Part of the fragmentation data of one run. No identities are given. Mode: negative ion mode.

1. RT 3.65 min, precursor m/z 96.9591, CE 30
Peak m/z, rel_int
96.9591, 1.00
78.9579, 0.77
79.9563, 0.06

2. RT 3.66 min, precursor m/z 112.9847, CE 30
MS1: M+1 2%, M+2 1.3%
Peak m/z, rel_int
68.9946, 1.00
112.9845, 0.03

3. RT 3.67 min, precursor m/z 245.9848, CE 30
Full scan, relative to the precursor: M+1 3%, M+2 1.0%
Peak m/z, rel_int
61.9872, 1.00

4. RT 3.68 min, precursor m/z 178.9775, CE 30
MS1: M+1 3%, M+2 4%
Peak m/z, rel_int
134.9873, 1.00
90.9971, 0.71
178.9775, 0.11
104.9271, 0.07

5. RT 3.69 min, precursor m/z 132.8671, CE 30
Peak m/z, rel_int
68.9946, 1.00
132.8671, 0.66
112.9847, 0.32

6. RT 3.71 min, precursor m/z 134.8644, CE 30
Peak m/z, rel_int
134.8646, 1.00
90.9969, 0.11
90.9236, 0.03
111.0805, 0.02
104.9268, 0.02
96.8746, 0.02
94.9920, 0.01
51.9287, 0.01

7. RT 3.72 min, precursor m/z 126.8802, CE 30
Peak m/z, rel_int
126.8803, 1.00
110.0640, 0.06
111.4798, 0.06
86.3418, 0.06
54.4667, 0.05
54.6094, 0.05
55.4532, 0.05

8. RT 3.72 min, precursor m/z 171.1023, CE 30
Peak m/z, rel_int
126.8802, 1.00
124.8903, 0.35
171.1023, 0.24
61.9871, 0.07
127.8806, 0.04

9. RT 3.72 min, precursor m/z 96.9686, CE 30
Peak m/z, rel_int
78.9579, 1.00
79.9562, 0.07

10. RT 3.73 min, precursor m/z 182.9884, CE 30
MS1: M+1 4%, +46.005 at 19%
Peak m/z, rel_int
112.9847, 1.00
68.9946, 0.61
94.9161, 0.04
138.9062, 0.02

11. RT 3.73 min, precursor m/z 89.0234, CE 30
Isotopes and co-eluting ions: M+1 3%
Peak m/z, rel_int
89.0233, 1.00
59.0125, 0.04
58.0643, 0.03
65.0384, 0.02

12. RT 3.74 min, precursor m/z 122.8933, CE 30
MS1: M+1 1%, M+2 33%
Peak m/z, rel_int
122.8936, 1.00
78.9970, 0.84
87.9240, 0.39
94.9922, 0.23
95.0127, 0.12
81.0633, 0.09
76.0410, 0.08
66.0466, 0.07

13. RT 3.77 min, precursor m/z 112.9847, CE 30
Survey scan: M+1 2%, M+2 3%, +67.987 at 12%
Peak m/z, rel_int
68.9946, 1.00
112.9847, 0.04

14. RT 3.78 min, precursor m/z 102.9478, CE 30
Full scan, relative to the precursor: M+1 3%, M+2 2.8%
Peak m/z, rel_int
87.9242, 1.00
59.0125, 0.17
66.2727, 0.08
53.6193, 0.07

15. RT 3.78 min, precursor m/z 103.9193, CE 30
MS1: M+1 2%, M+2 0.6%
Peak m/z, rel_int
103.9193, 1.00
87.9244, 0.06
61.9871, 0.03
65.0029, 0.02
58.0897, 0.02

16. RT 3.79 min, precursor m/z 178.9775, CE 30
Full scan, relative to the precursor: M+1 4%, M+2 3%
Peak m/z, rel_int
134.9873, 1.00
90.9971, 0.70
178.9772, 0.12
104.9271, 0.05

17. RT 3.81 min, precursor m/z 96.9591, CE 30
Peak m/z, rel_int
96.9591, 1.00
78.9579, 0.78
79.9563, 0.06

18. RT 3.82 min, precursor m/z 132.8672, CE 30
Peak m/z, rel_int
132.8671, 1.00
68.9946, 0.32
112.9847, 0.12
115.0028, 0.03
69.9725, 0.01

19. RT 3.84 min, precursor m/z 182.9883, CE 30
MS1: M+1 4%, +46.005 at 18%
Peak m/z, rel_int
112.9847, 1.00
68.9946, 0.62
94.9160, 0.11
138.9642, 0.07
138.9063, 0.05
154.9592, 0.04
57.9744, 0.03

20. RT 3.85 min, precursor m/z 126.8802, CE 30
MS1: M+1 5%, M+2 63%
Peak m/z, rel_int
126.8803, 1.00
83.0487, 0.05
71.0511, 0.05
52.0223, 0.04

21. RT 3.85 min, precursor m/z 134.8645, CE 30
Peak m/z, rel_int
134.8646, 1.00
90.9971, 0.12
90.9236, 0.04
91.9215, 0.02
92.0247, 0.02
94.9919, 0.02
99.8716, 0.01
120.8762, 0.01

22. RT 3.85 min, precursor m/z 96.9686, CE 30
Peak m/z, rel_int
78.9579, 1.00
79.9563, 0.07

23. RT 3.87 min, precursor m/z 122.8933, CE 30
Peak m/z, rel_int
122.8932, 1.00
78.9970, 0.42
87.9242, 0.15
94.9921, 0.11
95.0128, 0.09
114.9794, 0.08

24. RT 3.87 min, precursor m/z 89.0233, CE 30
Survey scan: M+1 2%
Peak m/z, rel_int
89.0233, 1.00
87.0076, 0.03
79.5600, 0.03
59.2575, 0.03
65.7614, 0.02
62.7138, 0.02
58.3513, 0.02
53.7596, 0.02

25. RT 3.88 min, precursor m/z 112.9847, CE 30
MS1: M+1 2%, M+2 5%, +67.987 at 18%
Peak m/z, rel_int
68.9946, 1.00
112.9845, 0.03

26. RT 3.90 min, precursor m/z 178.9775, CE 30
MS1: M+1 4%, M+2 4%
Peak m/z, rel_int
134.9872, 1.00
90.9970, 0.69
178.9775, 0.11
104.9271, 0.06

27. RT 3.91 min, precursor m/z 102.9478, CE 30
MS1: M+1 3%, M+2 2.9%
Peak m/z, rel_int
87.9244, 1.00
85.0293, 0.15
57.0332, 0.11

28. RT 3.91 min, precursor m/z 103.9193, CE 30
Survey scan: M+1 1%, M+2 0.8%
Peak m/z, rel_int
103.9193, 1.00
87.9242, 0.12
61.9871, 0.02
76.9154, 0.02

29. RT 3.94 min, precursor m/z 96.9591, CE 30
Peak m/z, rel_int
96.9591, 1.00
78.9579, 0.73
79.9563, 0.05

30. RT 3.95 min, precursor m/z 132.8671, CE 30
Peak m/z, rel_int
132.8671, 1.00
68.9946, 0.20
112.9847, 0.07
79.5198, 0.02
108.7553, 0.02
128.7211, 0.01
126.6338, 0.01
79.5002, 0.01

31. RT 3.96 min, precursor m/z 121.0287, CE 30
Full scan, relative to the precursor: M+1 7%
Peak m/z, rel_int
121.0288, 1.00
93.0334, 0.10
76.0910, 0.04
62.0945, 0.04
50.9554, 0.03

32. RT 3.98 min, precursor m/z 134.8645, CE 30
Peak m/z, rel_int
134.8646, 1.00
90.9972, 0.12
90.9233, 0.03
75.0791, 0.02
91.9220, 0.02
129.9955, 0.02
121.1579, 0.02
77.9563, 0.01
53.0157, 0.01

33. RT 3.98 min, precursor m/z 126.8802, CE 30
Peak m/z, rel_int
126.8806, 1.00
104.0314, 0.05
71.0132, 0.05
89.9473, 0.05

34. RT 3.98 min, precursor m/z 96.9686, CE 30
Peak m/z, rel_int
78.9579, 1.00
79.9562, 0.07

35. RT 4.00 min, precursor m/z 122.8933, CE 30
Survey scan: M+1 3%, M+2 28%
Peak m/z, rel_int
122.8932, 1.00
78.9971, 0.51
94.9919, 0.40
87.9242, 0.21
95.0126, 0.13

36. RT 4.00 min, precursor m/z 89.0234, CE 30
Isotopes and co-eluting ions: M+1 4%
Peak m/z, rel_int
89.0233, 1.00
71.0126, 0.04
59.8590, 0.03
71.7039, 0.02
78.6945, 0.02
50.3221, 0.02
51.7525, 0.02

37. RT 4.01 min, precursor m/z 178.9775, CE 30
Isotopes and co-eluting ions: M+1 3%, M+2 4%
Peak m/z, rel_int
134.9873, 1.00
90.9971, 0.72
178.9774, 0.11
104.9270, 0.06

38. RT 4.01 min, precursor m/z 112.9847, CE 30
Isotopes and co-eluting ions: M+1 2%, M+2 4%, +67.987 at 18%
Peak m/z, rel_int
68.9946, 1.00
112.9850, 0.02

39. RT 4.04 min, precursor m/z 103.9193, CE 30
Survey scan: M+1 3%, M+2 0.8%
Peak m/z, rel_int
103.9193, 1.00
87.9241, 0.04
77.1051, 0.02
61.9871, 0.02

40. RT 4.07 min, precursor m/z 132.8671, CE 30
Peak m/z, rel_int
132.8672, 1.00
68.9945, 0.13
112.9848, 0.04
61.9870, 0.02

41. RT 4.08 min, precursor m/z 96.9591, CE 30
Peak m/z, rel_int
96.9591, 1.00
78.9579, 0.69
79.9563, 0.05

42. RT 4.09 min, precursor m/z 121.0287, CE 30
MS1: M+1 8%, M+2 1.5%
Peak m/z, rel_int
121.0287, 1.00
93.0335, 0.09
61.9872, 0.05
55.6690, 0.03
56.0925, 0.03

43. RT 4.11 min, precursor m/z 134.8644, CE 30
Peak m/z, rel_int
134.8647, 1.00
90.9971, 0.12
90.9234, 0.05
91.9216, 0.02
115.1340, 0.02
58.0261, 0.01

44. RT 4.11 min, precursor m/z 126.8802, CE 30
Peak m/z, rel_int
126.8802, 1.00
86.7506, 0.06
63.9598, 0.05
53.2223, 0.04
58.1406, 0.04

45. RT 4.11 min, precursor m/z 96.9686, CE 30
Peak m/z, rel_int
78.9579, 1.00
79.9561, 0.07

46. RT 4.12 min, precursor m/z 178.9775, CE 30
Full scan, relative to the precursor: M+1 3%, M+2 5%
Peak m/z, rel_int
134.9872, 1.00
90.9971, 0.72
178.9772, 0.08
104.9272, 0.07

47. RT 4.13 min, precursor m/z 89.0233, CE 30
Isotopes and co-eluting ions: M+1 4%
Peak m/z, rel_int
89.0234, 1.00
64.5370, 0.03
80.6608, 0.03
74.7655, 0.03
52.3464, 0.02
57.2416, 0.02

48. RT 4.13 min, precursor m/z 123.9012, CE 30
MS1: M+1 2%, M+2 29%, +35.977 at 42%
Peak m/z, rel_int
87.9240, 1.00
123.9010, 0.71
105.9350, 0.30
78.9968, 0.16
55.8914, 0.12
59.0489, 0.12

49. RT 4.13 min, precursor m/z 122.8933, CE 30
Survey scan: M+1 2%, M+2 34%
Peak m/z, rel_int
122.8935, 1.00
78.9969, 0.34
94.9918, 0.16
87.9240, 0.11
95.0129, 0.10
64.9395, 0.07

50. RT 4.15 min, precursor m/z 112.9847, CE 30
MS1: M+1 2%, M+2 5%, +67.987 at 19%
Peak m/z, rel_int
68.9946, 1.00
112.9846, 0.04

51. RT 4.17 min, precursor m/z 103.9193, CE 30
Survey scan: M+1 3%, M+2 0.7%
Peak m/z, rel_int
103.9193, 1.00
87.9240, 0.10
77.4211, 0.02
82.7647, 0.02
68.5299, 0.02
74.1796, 0.02
54.2211, 0.02
55.3655, 0.02
53.8722, 0.02

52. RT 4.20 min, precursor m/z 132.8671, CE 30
Peak m/z, rel_int
132.8672, 1.00
68.9945, 0.17
112.9847, 0.02
85.9392, 0.01
63.9095, 0.01

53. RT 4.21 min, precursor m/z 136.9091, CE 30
Peak m/z, rel_int
92.9190, 1.00
93.0336, 0.12
108.0210, 0.05
87.9242, 0.03
63.0338, 0.02

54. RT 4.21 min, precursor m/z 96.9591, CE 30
Peak m/z, rel_int
96.9591, 1.00
78.9579, 0.67
79.9563, 0.05

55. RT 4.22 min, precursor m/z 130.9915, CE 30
Peak m/z, rel_int
61.9872, 1.00
102.9876, 0.03

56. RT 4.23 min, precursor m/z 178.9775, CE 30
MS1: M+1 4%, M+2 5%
Peak m/z, rel_int
134.9873, 1.00
90.9971, 0.71
178.9777, 0.11
104.9273, 0.06
150.9534, 0.03

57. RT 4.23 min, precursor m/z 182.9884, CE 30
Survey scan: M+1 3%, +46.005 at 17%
Peak m/z, rel_int
112.9847, 1.00
68.9946, 0.61
94.9160, 0.22
138.9642, 0.11
138.9059, 0.10
57.9746, 0.07
154.9596, 0.06

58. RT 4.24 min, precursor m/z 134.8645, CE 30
Peak m/z, rel_int
134.8646, 1.00
90.9969, 0.12
90.9236, 0.02
75.0954, 0.01
53.0411, 0.01

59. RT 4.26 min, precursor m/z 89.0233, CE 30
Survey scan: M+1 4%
Peak m/z, rel_int
89.0233, 1.00
59.0124, 0.03
67.0181, 0.03
72.2131, 0.02

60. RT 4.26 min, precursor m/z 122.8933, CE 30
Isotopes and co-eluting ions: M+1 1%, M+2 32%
Peak m/z, rel_int
122.8935, 1.00
78.9970, 0.47
94.9922, 0.14
95.0126, 0.12
105.9348, 0.12
104.9236, 0.09

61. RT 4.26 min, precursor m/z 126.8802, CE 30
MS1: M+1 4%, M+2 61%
Peak m/z, rel_int
126.8803, 1.00
82.9879, 0.05
116.9789, 0.05
102.0119, 0.05
64.9082, 0.04

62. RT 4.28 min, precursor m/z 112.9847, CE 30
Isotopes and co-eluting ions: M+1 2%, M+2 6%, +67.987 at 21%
Peak m/z, rel_int
68.9946, 1.00
112.9849, 0.04

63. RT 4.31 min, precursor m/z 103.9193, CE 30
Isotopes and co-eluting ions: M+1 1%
Peak m/z, rel_int
103.9193, 1.00
87.9241, 0.06
90.4933, 0.02
61.8045, 0.02

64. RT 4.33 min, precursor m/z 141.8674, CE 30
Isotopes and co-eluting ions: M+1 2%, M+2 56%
Peak m/z, rel_int
141.8674, 1.00
123.9011, 0.30
120.1571, 0.05
76.0228, 0.04
99.0679, 0.04

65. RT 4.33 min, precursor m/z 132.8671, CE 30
Peak m/z, rel_int
132.8671, 1.00
68.9944, 0.14
61.9869, 0.03
112.9844, 0.02
89.9165, 0.01
61.9986, 0.01

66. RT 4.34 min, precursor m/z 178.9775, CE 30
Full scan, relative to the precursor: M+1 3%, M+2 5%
Peak m/z, rel_int
134.9873, 1.00
90.9971, 0.72
178.9775, 0.11
104.9270, 0.08

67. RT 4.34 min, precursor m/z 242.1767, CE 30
Peak m/z, rel_int
242.1768, 1.00
181.1596, 0.82
103.9193, 0.58
225.1499, 0.53
149.9126, 0.30
195.9062, 0.18
224.1653, 0.08
213.9166, 0.07
61.9870, 0.06
146.9604, 0.05
174.9558, 0.04
151.9146, 0.02
165.1129, 0.02
226.1538, 0.02
198.1859, 0.02
225.1721, 0.02

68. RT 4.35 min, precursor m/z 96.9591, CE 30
Peak m/z, rel_int
96.9591, 1.00
78.9579, 0.62
79.9562, 0.05

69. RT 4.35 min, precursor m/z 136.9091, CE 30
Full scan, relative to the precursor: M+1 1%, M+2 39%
Peak m/z, rel_int
92.9190, 1.00
93.0336, 0.13
108.0210, 0.10
93.9193, 0.03
87.9244, 0.03
121.1159, 0.02

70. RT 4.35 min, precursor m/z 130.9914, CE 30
Peak m/z, rel_int
61.9872, 1.00
102.9878, 0.05

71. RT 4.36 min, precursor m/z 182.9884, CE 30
Peak m/z, rel_int
112.9847, 1.00
68.9946, 0.62
94.9161, 0.23
138.9645, 0.14
138.9064, 0.11
153.0059, 0.07
154.9598, 0.07
123.0082, 0.06
57.9744, 0.05
61.9874, 0.03

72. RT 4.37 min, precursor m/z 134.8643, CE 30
Peak m/z, rel_int
134.8647, 1.00
90.9969, 0.12
90.9235, 0.03
107.0354, 0.02

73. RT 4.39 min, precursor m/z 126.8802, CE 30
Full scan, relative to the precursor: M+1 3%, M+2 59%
Peak m/z, rel_int
126.8803, 1.00
50.0302, 0.04
58.2074, 0.04
53.5842, 0.04

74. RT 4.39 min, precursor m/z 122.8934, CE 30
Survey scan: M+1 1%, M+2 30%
Peak m/z, rel_int
122.8936, 1.00
78.9969, 0.43
87.9241, 0.16
95.0127, 0.14
94.9919, 0.14
105.9344, 0.09
61.9870, 0.08
55.0234, 0.06

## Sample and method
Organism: Homo sapiens
Mass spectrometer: Thermo Q Exactive Orbitrap
Time: 24 h
Strain: 5637 bladder cancer cell line
Method: negative mode, reversed phase
Treatment: normoxia (control)
Material: cultured cells
Run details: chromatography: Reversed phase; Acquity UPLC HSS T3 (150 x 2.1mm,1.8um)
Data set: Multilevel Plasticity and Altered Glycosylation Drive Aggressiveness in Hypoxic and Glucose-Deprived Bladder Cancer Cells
